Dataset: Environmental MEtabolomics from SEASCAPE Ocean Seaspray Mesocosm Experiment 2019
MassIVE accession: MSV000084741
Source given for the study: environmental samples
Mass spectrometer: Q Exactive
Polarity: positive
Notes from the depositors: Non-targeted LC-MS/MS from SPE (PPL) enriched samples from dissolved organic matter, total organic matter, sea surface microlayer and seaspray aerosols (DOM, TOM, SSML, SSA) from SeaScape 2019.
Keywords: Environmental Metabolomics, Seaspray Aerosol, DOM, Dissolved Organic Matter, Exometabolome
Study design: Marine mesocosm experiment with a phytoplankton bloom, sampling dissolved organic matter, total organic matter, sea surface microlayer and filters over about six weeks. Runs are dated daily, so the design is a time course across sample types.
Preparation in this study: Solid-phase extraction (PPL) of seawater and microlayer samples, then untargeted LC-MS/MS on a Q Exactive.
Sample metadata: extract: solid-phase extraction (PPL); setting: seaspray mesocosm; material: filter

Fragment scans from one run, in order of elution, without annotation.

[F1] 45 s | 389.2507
abundant, 30-100%: 389.2506,383.8386 | less abundant, 10-30%: 292.9012 | low abundance, 0-10%: 283.8962,365.8277,301.9048,232.9334

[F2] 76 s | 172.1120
abundant, 30-100%: 172.1119 | less abundant, 10-30%: 126.0370 | low abundance, 0-10%: 148.9768,130.9663,166.9872,125.9610,107.9502,144.0468,155.1056,112.1112

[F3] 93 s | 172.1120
abundant, 30-100%: 172.1119 | less abundant, 10-30%: 126.0371,148.9769 | low abundance, 0-10%: 130.9664,125.9606,166.9877,107.9498,126.1271,144.0474,108.9578,96.0595,88.9941,89.0754,98.0452,130.1582,90.9470,71.9717

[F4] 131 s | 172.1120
abundant, 30-100%: 172.1119 | less abundant, 10-30%: 126.0371,148.9768 | low abundance, 0-10%: 126.1273,130.9663,125.9610,166.9871,107.9496,109.1004,108.9577,137.9534,93.0036,98.8947,109.0827,120.9018,54.8970,55.9182,126.0904

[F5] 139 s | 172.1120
abundant, 30-100%: 172.1119 | less abundant, 10-30%: 126.0370,148.9769 | low abundance, 0-10%: 125.9610,130.9661,166.9881,107.9497,116.9269,98.8771,90.9261

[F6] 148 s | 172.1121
abundant, 30-100%: 172.1118 | less abundant, 10-30%: 126.0370,148.9767 | low abundance, 0-10%: 130.9664,125.9609,166.9876,107.9498,144.0468,126.0914,97.0707,131.0529,149.9928,73.0825

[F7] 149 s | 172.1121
abundant, 30-100%: 172.1118 | less abundant, 10-30%: 126.0369 | low abundance, 0-10%: 148.9768,130.9663,125.9608,166.9877,107.9505,154.1087,146.1694,74.9935,125.9199,77.0984,124.8740

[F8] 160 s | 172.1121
abundant, 30-100%: 172.1121 | less abundant, 10-30%: 126.0372,148.9770 | low abundance, 0-10%: 130.9665,125.9604,166.9879,107.9500,127.1174,90.9475,157.1664,162.8867,80.0105,118.9609,54.9296,53.9671,73.9324

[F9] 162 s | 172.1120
abundant, 30-100%: 172.1118 | less abundant, 10-30%: 126.0369 | low abundance, 0-10%: 148.9769,130.9661,125.9606,166.9870,107.9495,101.9994,52.0083,90.9280,113.0358

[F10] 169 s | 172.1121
abundant, 30-100%: 172.1119 | less abundant, 10-30%: 126.0371,148.9769 | low abundance, 0-10%: 130.9662,125.9609,166.9873,107.9502,96.8566,78.0115,127.0024,144.0474,74.8920,81.9188

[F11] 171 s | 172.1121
abundant, 30-100%: 172.1118 | less abundant, 10-30%: 148.9769,126.0369 | low abundance, 0-10%: 130.9662,125.9608,166.9875,107.9497,125.8720,60.0215

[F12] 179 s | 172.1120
abundant, 30-100%: 172.1118 | less abundant, 10-30%: 148.9767,126.0369 | low abundance, 0-10%: 130.9663,125.9609,166.9882,107.9497,144.0478,127.1180,92.0323,108.9576,134.1466,60.9790,70.0761,86.8918,107.8893

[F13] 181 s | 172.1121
abundant, 30-100%: 172.1118 | less abundant, 10-30%: 126.0370,148.9768 | low abundance, 0-10%: 130.9662,125.9607,166.9873,107.9503,131.9946,102.8901,144.0474,131.9753,85.0287

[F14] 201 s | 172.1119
abundant, 30-100%: 172.1119 | less abundant, 10-30%: 126.0371,148.9769 | low abundance, 0-10%: 130.9662,125.9609,166.9875,107.9498,144.0813,157.0642,112.0751,142.8405,161.0157,71.9826,136.9271,144.1805,54.0168

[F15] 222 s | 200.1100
abundant, 30-100%: 200.1066 | low abundance, 0-10%: 182.1162,128.9497,146.9599

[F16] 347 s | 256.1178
abundant, 30-100%: 238.1070,256.1155,210.1121 | less abundant, 10-30%: 83.0852,166.1229,228.1233,121.1010,154.0496,139.1115,149.0963 | low abundance, 0-10%: 246.1017,156.0278,138.1271,123.0800,95.0851,167.1052,107.0847,174.0385,140.1062,184.1326,199.0518,182.1168

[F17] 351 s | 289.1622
abundant, 30-100%: 257.1358,289.1619,271.1514

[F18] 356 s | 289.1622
abundant, 30-100%: 257.1358,289.1619,271.1514

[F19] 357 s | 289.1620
abundant, 30-100%: 257.1359,289.1622,271.1515

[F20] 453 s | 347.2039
abundant, 30-100%: 329.1930,347.2038,315.1775

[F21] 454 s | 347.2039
abundant, 30-100%: 329.1929,347.2037,315.1773

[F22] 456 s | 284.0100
abundant, 30-100%: 268.9865,256.0151,284.0100,175.0989 | less abundant, 10-30%: 203.0938 | low abundance, 0-10%: 240.9921

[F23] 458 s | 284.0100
abundant, 30-100%: 268.9868,175.0991,256.0154,284.0103 | less abundant, 10-30%: 203.0939 | low abundance, 0-10%: 240.9926

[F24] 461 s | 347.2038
abundant, 30-100%: 315.1774,329.1933,347.2053 | low abundance, 0-10%: 288.1715

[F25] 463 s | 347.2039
abundant, 30-100%: 315.1775,329.1935,347.2058 | low abundance, 0-10%: 288.1717

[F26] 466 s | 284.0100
abundant, 30-100%: 268.9864,175.0988,256.0149,284.0098 | less abundant, 10-30%: 203.0937 | low abundance, 0-10%: 240.9914

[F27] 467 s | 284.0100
abundant, 30-100%: 268.9865,284.0100,175.0989,256.0151 | less abundant, 10-30%: 203.0937 | low abundance, 0-10%: 240.9916,261.0424

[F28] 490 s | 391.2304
abundant, 30-100%: 373.2195,391.2303 | less abundant, 10-30%: 374.2230

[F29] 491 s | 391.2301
abundant, 30-100%: 373.2198,391.2306 | less abundant, 10-30%: 374.2233

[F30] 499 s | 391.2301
abundant, 30-100%: 373.2192,391.2299 | less abundant, 10-30%: 374.2226
